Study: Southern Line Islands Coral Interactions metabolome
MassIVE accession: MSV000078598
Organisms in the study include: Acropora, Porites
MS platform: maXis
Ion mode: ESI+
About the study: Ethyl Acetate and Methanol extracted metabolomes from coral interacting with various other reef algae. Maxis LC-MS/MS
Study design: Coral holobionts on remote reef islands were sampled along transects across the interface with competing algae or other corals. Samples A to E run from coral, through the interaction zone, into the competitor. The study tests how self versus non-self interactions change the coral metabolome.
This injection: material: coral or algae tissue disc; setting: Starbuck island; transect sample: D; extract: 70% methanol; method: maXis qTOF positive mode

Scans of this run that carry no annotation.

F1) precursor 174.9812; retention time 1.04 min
# big peaks
115.9638 / 122.9459 / 132.1493 / 138.9699 / 140.9490 / 156.9633
# mid-size peaks
90.9738 / 107.9973 / 116.9281 / 116.9735 / 120.9524 / 125.0069 / 134.0944 / 134.9300 / 138.9487 / 148.9421 / 150.9504 / 158.9573 / 166.9576 / 169.9672 / 174.9777

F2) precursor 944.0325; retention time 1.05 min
# big peaks
567.7316 / 687.1970 / 736.7607 / 764.6095 / 814.5239 / 823.5580 / 842.7460 / 930.8547 / 941.8785

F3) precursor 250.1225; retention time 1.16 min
# big peaks
123.0762 / 135.0526 / 136.0560 / 137.9337 / 139.9584 / 140.9089 / 147.9140 / 148.0642 / 154.9280 / 156.9761 / 160.9283 / 162.9368 / 177.1302 / 179.9546 / 182.9220 / 186.9010 / 198.9270 / 216.9475 / 230.9268 / 234.9515
# mid-size peaks
112.9233 / 128.0450 / 134.9393 / 143.0147 / 173.1346 / 226.8647

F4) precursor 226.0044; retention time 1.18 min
# big peaks
98.9672 / 101.9676 / 104.9557 / 115.9617 / 116.9755 / 117.9592 / 118.9470 / 118.9644 / 120.9564 / 126.9624 / 138.9610 / 149.9666 / 153.9461 / 156.9716 / 158.9624 / 170.9573 / 174.9068 / 174.9806 / 184.9675 / 185.9173 / 190.9993 / 192.0074

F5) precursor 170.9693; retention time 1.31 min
# big peaks
109.1005 / 116.9305 / 117.9332 / 128.0562 / 134.9412 / 136.9350 / 148.9422 / 152.9475 / 168.0215

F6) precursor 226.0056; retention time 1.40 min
# big peaks
95.0913 / 96.9382 / 98.9672 / 100.9551 / 116.9754 / 118.9664 / 120.9567 / 122.9713 / 126.9706 / 127.9593 / 130.9507 / 138.9653 / 140.9560 / 143.9444 / 148.9615 / 149.9445 / 156.9771 / 159.9827 / 160.9079 / 161.8207 / 166.9564 / 174.9867 / 175.0120 / 184.9684 / 198.9612 / 200.9369 / 212.9323
# mid-size peaks
184.9901

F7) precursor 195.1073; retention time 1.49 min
# big peaks
109.0797 / 111.9441 / 116.9325 / 120.9371 / 137.9758 / 138.9548 / 148.9446 / 150.9725 / 151.0043 / 152.9476 / 156.9596 / 168.9128 / 174.9823 / 176.8840 / 179.8932
# mid-size peaks
120.9525

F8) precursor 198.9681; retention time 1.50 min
# big peaks
116.9303 / 120.9499 / 138.9519 / 138.9671 / 156.9608 / 174.9718 / 175.9751 / 176.9811
# mid-size peaks
73.1061 / 86.9473 / 93.0298 / 94.9420 / 101.9503 / 104.9598 / 106.9861 / 110.9733 / 115.0461 / 115.9338 / 118.9253 / 122.9592 / 126.9415 / 139.9484 / 152.9475 / 154.9652 / 158.9593 / 159.9652 / 168.0627 / 171.9815

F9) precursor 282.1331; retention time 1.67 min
# big peaks
110.0297 / 111.0368 / 135.0064 / 135.0272 / 152.0546 / 153.0534 / 155.1982 / 158.0803 / 179.9867 / 183.1109 / 185.9254 / 197.0457 / 197.1128 / 207.9175 / 215.9140 / 219.9246 / 220.9234 / 221.9185 / 236.8961 / 244.9374 / 245.8946 / 246.2380 / 261.9118 / 266.2913
# mid-size peaks
153.0362 / 169.0344 / 172.9984 / 196.9424

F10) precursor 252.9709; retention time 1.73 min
# big peaks
95.0390 / 111.0131 / 120.9787 / 140.9538 / 168.9257 / 177.8967 / 180.9198 / 183.9090 / 198.9268 / 199.9296 / 203.9019 / 211.9317 / 212.2302 / 213.0051 / 216.9384 / 216.9426 / 217.9308 / 218.9369 / 232.8849 / 234.9473 / 236.9145 / 236.9421 / 237.0156 / 239.9880
# mid-size peaks
92.0591 / 117.9398 / 211.1240 / 234.9779

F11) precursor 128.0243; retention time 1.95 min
# big peaks
105.6890 / 116.9318

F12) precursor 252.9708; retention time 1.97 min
# big peaks
96.0957 / 121.0293 / 198.9270 / 200.9177 / 216.9366 / 221.9277
# mid-size peaks
132.9585 / 137.9806 / 138.9620 / 140.9162 / 154.9432 / 156.9490 / 158.0280 / 164.9273 / 165.9103 / 174.9887 / 182.9281 / 182.9954 / 199.9202 / 205.9223 / 217.9429 / 218.9195 / 219.9443 / 230.9272 / 234.9559 / 235.9355 / 236.8352 / 236.9455

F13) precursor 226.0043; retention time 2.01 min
# big peaks
98.9602 / 101.9516 / 112.9297 / 115.9617 / 116.9713 / 120.9503 / 122.9681 / 126.9595 / 127.9617 / 130.9373 / 134.9440 / 138.9637 / 140.9609 / 141.9528 / 146.9137 / 148.9495 / 150.9456 / 153.9634 / 156.9730 / 157.9678 / 160.9208 / 166.9552 / 174.9438 / 174.9845 / 178.9096 / 184.9744 / 209.9400
# mid-size peaks
128.9814

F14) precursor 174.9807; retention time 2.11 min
# big peaks
106.9921 / 111.0026 / 111.9504 / 112.0768 / 120.9525 / 122.9505 / 128.9497 / 136.9699 / 138.9472 / 138.9618 / 140.9443 / 156.9583 / 157.9752 / 158.9699 / 161.8841
# mid-size peaks
139.1800

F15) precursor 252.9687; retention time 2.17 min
# big peaks
99.9260 / 115.9618 / 119.9303 / 125.0605 / 155.9221 / 158.0704 / 162.9217 / 169.9285 / 183.9141 / 194.9032 / 198.9316 / 199.9201 / 199.9567 / 200.9149 / 203.9419 / 213.9184 / 214.9589 / 216.9382 / 217.9369 / 218.9410 / 234.9493 / 236.8994 / 236.9576
# mid-size peaks
112.1296 / 209.8825 / 219.9307 / 225.9066

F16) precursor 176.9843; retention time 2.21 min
# big peaks
85.9610 / 90.9796 / 96.9403 / 101.9516 / 108.9572 / 116.9842 / 120.9219 / 120.9558 / 121.0226 / 128.9566 / 137.9595 / 138.9540 / 139.9538 / 140.9593 / 141.1217 / 141.9552 / 150.9555 / 152.9526 / 156.9656 / 157.9628 / 158.9625 / 174.9714 / 176.9804
# mid-size peaks
158.9926 / 170.1153

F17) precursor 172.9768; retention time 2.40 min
# big peaks
116.9302 / 120.9524 / 134.9389 / 138.9541 / 156.9691
# mid-size peaks
157.0159

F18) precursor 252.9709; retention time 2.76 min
# big peaks
120.9547 / 123.1116 / 164.9629 / 167.9158 / 178.9229 / 198.9270 / 199.9312 / 201.9248 / 211.0720 / 216.9424 / 218.9281 / 229.9057 / 234.9455 / 235.9489 / 236.9418 / 237.9450
# mid-size peaks
109.1026 / 185.9254 / 196.9201 / 197.1296 / 200.9174 / 200.9400 / 200.9908 / 208.9347

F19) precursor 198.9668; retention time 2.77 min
# big peaks
112.9467 / 116.9304 / 116.9842 / 118.9688 / 138.9484 / 156.9612 / 174.9702
# mid-size peaks
71.0682 / 101.9436 / 106.9903 / 116.9476 / 117.9333 / 120.9493 / 122.0802 / 124.9460 / 137.9665 / 139.9490 / 140.9551 / 148.9578 / 150.9579 / 157.9628 / 158.9650 / 168.9698 / 175.9718 / 176.9741 / 177.2098 / 184.9687
# small peaks
64.9025

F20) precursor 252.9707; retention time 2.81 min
# big peaks
125.0271 / 132.8276 / 138.9666 / 182.9038 / 198.9307 / 199.9370 / 200.9267 / 209.9286 / 210.9912 / 216.9398 / 217.9340 / 219.9395 / 234.9494 / 235.9538 / 236.9485 / 239.9142
# mid-size peaks
119.0491 / 163.9318 / 196.9202 / 215.9259 / 218.9223 / 237.0097 / 238.8887

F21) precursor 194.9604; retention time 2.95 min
# big peaks
110.0087 / 111.0088 / 111.9292 / 124.9868 / 132.9971 / 138.9525 / 139.9440 / 140.9541 / 144.9946 / 146.9448 / 150.9087 / 151.9668 / 154.9080 / 156.9618 / 158.8994 / 158.9747 / 174.9777 / 178.9998 / 189.9689
# mid-size peaks
178.8960

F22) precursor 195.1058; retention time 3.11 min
# big peaks
96.9441 / 110.0066 / 116.9268 / 120.9545 / 135.0039 / 138.9475 / 138.9686 / 155.8980 / 172.9406 / 174.9435 / 174.9837

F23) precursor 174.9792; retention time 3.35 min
# big peaks
116.9303 / 116.9755 / 119.0859 / 119.9498 / 120.9262 / 122.9437 / 124.9580 / 134.9403 / 138.9500 / 142.9814 / 156.9594 / 158.9672
# mid-size peaks
120.9524 / 139.9536 / 140.9656 / 148.9567 / 157.9702

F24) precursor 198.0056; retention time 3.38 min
# big peaks
105.1251 / 106.9907 / 116.9326 / 116.9746 / 117.9895 / 120.9498 / 126.1311 / 130.0188 / 130.9738 / 138.9476 / 138.9613 / 139.0581 / 140.9621 / 152.9580 / 155.9804 / 156.9616 / 157.9578 / 158.9525 / 158.9700 / 166.9681 / 168.9957 / 170.9600 / 174.1208 / 174.9737 / 175.9668 / 176.9768 / 192.9768 / 194.9977

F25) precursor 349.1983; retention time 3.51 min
# big peaks
105.0658 / 123.0783 / 133.9791 / 172.0023 / 187.0260 / 193.0512 / 199.1494 / 206.8969 / 222.9098 / 234.8632 / 252.8783 / 254.9144 / 258.8541 / 263.8737 / 266.9379 / 268.8730 / 272.8924 / 275.9786 / 290.8919 / 297.9167 / 304.8757 / 305.8530 / 311.8764
# mid-size peaks
201.8465 / 285.0354

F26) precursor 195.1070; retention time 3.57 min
# big peaks
91.0498 / 94.8936 / 99.0703 / 106.0659 / 118.1366 / 120.9501 / 131.9436 / 134.9417 / 138.9530 / 148.8985 / 156.9690 / 174.9692 / 176.9794 / 188.9392

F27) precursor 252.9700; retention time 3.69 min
# big peaks
100.9912 / 112.0916 / 133.1007 / 144.9661 / 145.9478 / 155.9207 / 167.9725 / 194.9059 / 196.9452 / 198.9240 / 210.8726 / 211.9346 / 216.9387 / 218.9458 / 221.1395 / 233.1006 / 234.9490 / 235.9506 / 236.9477
# mid-size peaks
115.1209 / 178.0746 / 218.8368
# small peaks
184.8956

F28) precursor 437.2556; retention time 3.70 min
# big peaks
117.9614 / 213.0487 / 215.1134 / 221.1216 / 225.1054 / 237.1198 / 242.9540 / 266.8665 / 291.1027 / 296.8734 / 298.0783 / 314.2220 / 316.8453 / 320.8935 / 324.1426 / 333.3738 / 334.3812 / 334.9638 / 339.9950 / 342.8452 / 349.2393 / 352.8678 / 357.7450 / 360.3813 / 361.1335 / 366.8713 / 414.8513 / 416.3647

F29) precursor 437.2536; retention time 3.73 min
# big peaks
160.0963 / 192.8856 / 199.1216 / 247.1198 / 253.1447 / 259.9701 / 292.1566 / 297.8312 / 311.9261 / 312.9112 / 313.3796 / 314.8117 / 318.8576 / 324.8528 / 328.8831 / 336.8683 / 337.3763 / 344.2731 / 349.1689 / 349.2433 / 359.1584 / 382.3571 / 388.8842 / 389.3396 / 399.9041 / 404.2063 / 414.8638 / 435.1861

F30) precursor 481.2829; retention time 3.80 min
# big peaks
199.0964 / 215.0202 / 230.7517 / 239.1718 / 267.2083 / 276.1907 / 277.8736 / 284.9519 / 292.8817 / 305.0500 / 314.0424 / 320.0280 / 323.1046 / 326.1204 / 338.3641 / 349.0760 / 370.1767 / 370.8855 / 371.4032 / 371.7868 / 389.1277 / 398.8620 / 416.7877 / 448.3130 / 449.0550 / 473.6864 / 478.3763 / 479.5132

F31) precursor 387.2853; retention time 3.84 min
# big peaks
205.1302 / 206.1334 / 228.9259 / 262.8759 / 266.8341 / 269.1083 / 270.9398 / 274.8817 / 276.9088 / 281.8490 / 286.2231 / 297.0484 / 300.9098 / 305.1367 / 320.8900 / 322.3749 / 347.1669 / 349.8794 / 352.8566 / 353.1932 / 354.8935 / 354.9272
# mid-size peaks
264.8837 / 323.8991

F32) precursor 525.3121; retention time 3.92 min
# big peaks
121.1058 / 129.0538 / 147.0440 / 293.0280 / 308.8017 / 322.2249 / 326.8898 / 330.9399 / 334.3741 / 334.9384 / 370.9121 / 382.8630 / 384.8752 / 388.7741 / 393.9598 / 405.8925 / 414.3124 / 414.8311 / 424.9948 / 427.8389 / 439.8987 / 480.2236 / 484.2359 / 507.2475 / 510.8310 / 522.5804

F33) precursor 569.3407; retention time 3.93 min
# big peaks
115.9574 / 205.1317 / 237.1138 / 283.0532 / 306.8915 / 325.1756 / 374.8362 / 380.8172 / 391.3174 / 417.8811 / 451.8512 / 452.2066 / 452.2701 / 463.8180 / 508.1534 / 508.7682 / 542.7408 / 551.1426 / 559.7550 / 562.7209 / 567.3479

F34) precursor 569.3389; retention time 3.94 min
# big peaks
135.0479 / 207.1031 / 275.0140 / 285.1766 / 288.9670 / 312.0980 / 322.8752 / 324.3933 / 330.0712 / 337.1126 / 356.8156 / 362.8867 / 379.1873 / 381.9753 / 392.9922 / 402.8344 / 423.7889 / 426.2345 / 426.9086 / 448.3165 / 466.9219 / 478.3451 / 503.0822 / 512.1855 / 536.8306 / 555.2195 / 567.2289 / 567.2621

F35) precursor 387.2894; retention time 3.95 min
# big peaks
149.0247 / 150.0275 / 164.0361 / 175.1201 / 178.1203 / 185.0660 / 196.0690 / 205.1310 / 205.1628 / 211.0545 / 214.1074 / 214.9265 / 215.0812 / 227.0925 / 241.9157 / 282.8889 / 290.8954 / 291.1534 / 294.1497 / 296.8527 / 298.0198 / 331.1243 / 336.9117 / 343.2431 / 359.8636 / 368.2257 / 373.1768 / 385.1795

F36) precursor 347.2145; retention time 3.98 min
# big peaks
136.0607 / 137.0539 / 139.9632 / 167.0143 / 171.1188 / 185.1122 / 186.1176 / 197.0654 / 220.8732 / 236.9054 / 262.1471 / 263.1277 / 275.9359 / 277.0877 / 277.1407 / 283.8910 / 288.8963 / 321.1076
# mid-size peaks
258.9184 / 284.8980 / 293.9521 / 321.8320

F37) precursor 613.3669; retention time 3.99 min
# big peaks
60.0300 / 135.0505 / 264.1555 / 293.8908 / 367.1843 / 420.9221 / 432.8185 / 433.0173 / 435.2194 / 443.8779 / 446.9654 / 455.8499 / 464.9420 / 480.9264 / 487.8036 / 490.9782 / 500.7865 / 504.4589 / 518.7385 / 523.7962 / 534.3027 / 554.6296 / 557.6947 / 566.9027 / 591.4985 / 603.7109 / 604.4349

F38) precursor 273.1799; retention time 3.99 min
# big peaks
70.9240 / 99.0525 / 107.0851 / 109.0674 / 109.1048 / 137.0982 / 167.0710 / 169.0759 / 171.1084 / 184.1126 / 185.1146 / 186.1270 / 191.9414 / 198.1259 / 198.1511 / 198.9293 / 212.9240 / 216.9386 / 223.0112 / 225.9575 / 226.1624 / 227.1678 / 234.9499 / 260.1177
# mid-size peaks
163.0284 / 182.0945 / 211.0577 / 252.9759

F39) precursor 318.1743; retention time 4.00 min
# big peaks
105.0701 / 119.9586 / 121.0993 / 132.0626 / 135.0458 / 141.8865 / 149.0930 / 156.9264 / 178.1241 / 193.8793 / 200.9684 / 205.1277 / 209.1047 / 216.9713 / 219.9041 / 223.1658 / 231.0087 / 232.9033 / 234.0773 / 247.9214 / 261.1363 / 263.8935 / 269.9176 / 271.9894 / 275.1794 / 285.0157 / 298.1737 / 316.1860

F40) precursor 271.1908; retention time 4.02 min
# big peaks
116.9305 / 119.9653 / 145.0981 / 146.9138 / 160.8781 / 170.0973 / 171.0944 / 176.9055 / 176.9346 / 181.0888 / 184.1038 / 185.0420 / 185.1208 / 188.9722 / 190.9474 / 194.0818 / 198.1263 / 198.9308 / 199.1281 / 212.8922 / 212.9996 / 213.1478 / 218.9461 / 225.1177 / 226.1621 / 246.1416 / 249.1045 / 261.1268

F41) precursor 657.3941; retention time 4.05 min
# big peaks
203.0224 / 234.9891 / 273.1203 / 304.8559 / 335.2963 / 381.9065 / 458.8602 / 475.8600 / 485.7406 / 508.7740 / 516.7468 / 534.7776 / 536.3483 / 537.7828 / 540.7455 / 588.3090 / 616.4299 / 655.4651

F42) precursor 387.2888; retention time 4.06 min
# big peaks
178.1185 / 205.1289
# mid-size peaks
134.9995 / 144.0043 / 149.0224 / 149.0613 / 170.9235 / 203.1354 / 206.1302 / 207.1292 / 217.0767 / 222.1558 / 227.0267 / 234.0741 / 269.9088 / 274.9911 / 277.1042 / 287.8586 / 295.1202 / 298.8315 / 300.8856 / 310.8723 / 311.8802 / 320.8793 / 324.9531 / 346.9074 / 368.7991 / 380.8600

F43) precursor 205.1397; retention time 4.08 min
# big peaks
98.9573 / 99.9577 / 101.9535 / 104.9618 / 115.0055 / 116.9712 / 118.9491 / 119.0642 / 120.9502 / 120.9918 / 122.9658 / 123.9543 / 124.8779 / 126.9661 / 130.9765 / 132.0784 / 136.9443 / 136.9792 / 138.9622 / 154.9428 / 156.9727 / 158.9322 / 164.9730 / 166.9602 / 174.9852 / 185.9606 / 188.1082 / 200.9455

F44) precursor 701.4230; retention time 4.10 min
# big peaks
156.1368 / 177.0772 / 221.1363 / 351.1461 / 357.7034 / 449.2905 / 464.8727 / 467.0165 / 470.1963 / 499.1524 / 510.7000 / 516.8808 / 526.9706 / 551.3337 / 555.8716 / 558.7660 / 563.2540 / 566.7597 / 566.8118 / 569.6585 / 586.8452 / 587.6747 / 589.7562 / 595.3133 / 621.2502 / 647.3401 / 653.1006 / 699.3522

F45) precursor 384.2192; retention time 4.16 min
# big peaks
178.1185 / 205.1299
# mid-size peaks
183.1472
# small peaks
167.0246 / 205.1683

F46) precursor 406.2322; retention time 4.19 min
# big peaks
109.0986 / 133.0962 / 135.1199 / 136.0795 / 150.0643 / 223.1272 / 230.0992 / 236.1343 / 271.0515 / 289.1368 / 299.8580 / 303.1342 / 310.8972 / 343.0152 / 343.2199 / 349.8723 / 355.2051 / 374.1548 / 381.0896 / 383.8376 / 386.1457 / 386.2747 / 387.1711 / 389.8545 / 400.7764 / 403.2027 / 403.7144 / 404.2145

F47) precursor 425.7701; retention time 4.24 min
# big peaks
133.0871 / 144.0749 / 149.0809 / 164.9248 / 166.0898 / 167.0454 / 177.1041 / 197.0740 / 203.9818 / 248.0814 / 264.9131 / 266.1813 / 298.9867 / 323.1548 / 324.2399 / 327.9202 / 329.1866 / 330.8353 / 365.0785 / 366.3612 / 377.1599 / 378.1308 / 378.4134 / 384.9069 / 387.2025 / 390.1690 / 394.2685 / 424.1882

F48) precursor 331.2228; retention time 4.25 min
# big peaks
122.0978 / 135.0481 / 136.8908 / 152.9452 / 153.0880 / 154.1413 / 167.0401 / 173.1242 / 185.1393 / 195.9131 / 204.9435 / 228.9230 / 243.0968 / 248.9126 / 251.9144 / 252.8976 / 254.0383 / 254.8829 / 256.0918 / 264.1489 / 279.8877 / 284.1157 / 286.9004 / 295.1852 / 296.1332 / 299.1997 / 326.8323 / 329.1964

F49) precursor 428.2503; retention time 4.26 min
# big peaks
133.0869 / 146.0898 / 158.1079 / 193.0901 / 213.1069 / 227.1407 / 277.0678 / 292.9019 / 297.1925 / 298.9278 / 320.3091 / 320.8615 / 329.4101 / 330.8530 / 346.1960 / 359.1016 / 359.8904 / 367.1231 / 369.0400 / 371.1996 / 372.0898 / 376.6804 / 378.3626 / 386.8575 / 388.8409 / 401.4457 / 425.2082 / 425.7213

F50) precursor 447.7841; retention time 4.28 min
# big peaks
117.0874 / 123.0739 / 130.9986 / 131.0692 / 133.0844 / 134.0874 / 226.9544 / 248.9500 / 250.1447 / 296.8663 / 298.0918 / 316.2360 / 339.1804 / 339.8809 / 349.0828 / 357.8576 / 371.4561 / 382.2124 / 407.4333 / 412.2831 / 413.1662 / 417.1892 / 418.2265 / 427.3939 / 430.8986 / 437.4095 / 445.2830 / 445.3334

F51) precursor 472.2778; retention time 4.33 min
# big peaks
87.0457 / 115.0398 / 133.0813 / 166.0870 / 177.1156 / 220.0959 / 290.1595 / 338.1369 / 340.1455 / 348.1578 / 370.1688 / 382.3257 / 384.2117 / 386.1061 / 397.4399 / 404.8866 / 405.8283 / 412.8673 / 416.7955 / 419.1637 / 425.4914 / 427.8471 / 447.2976 / 450.8870 / 453.2823 / 454.2362 / 455.2379 / 470.2528
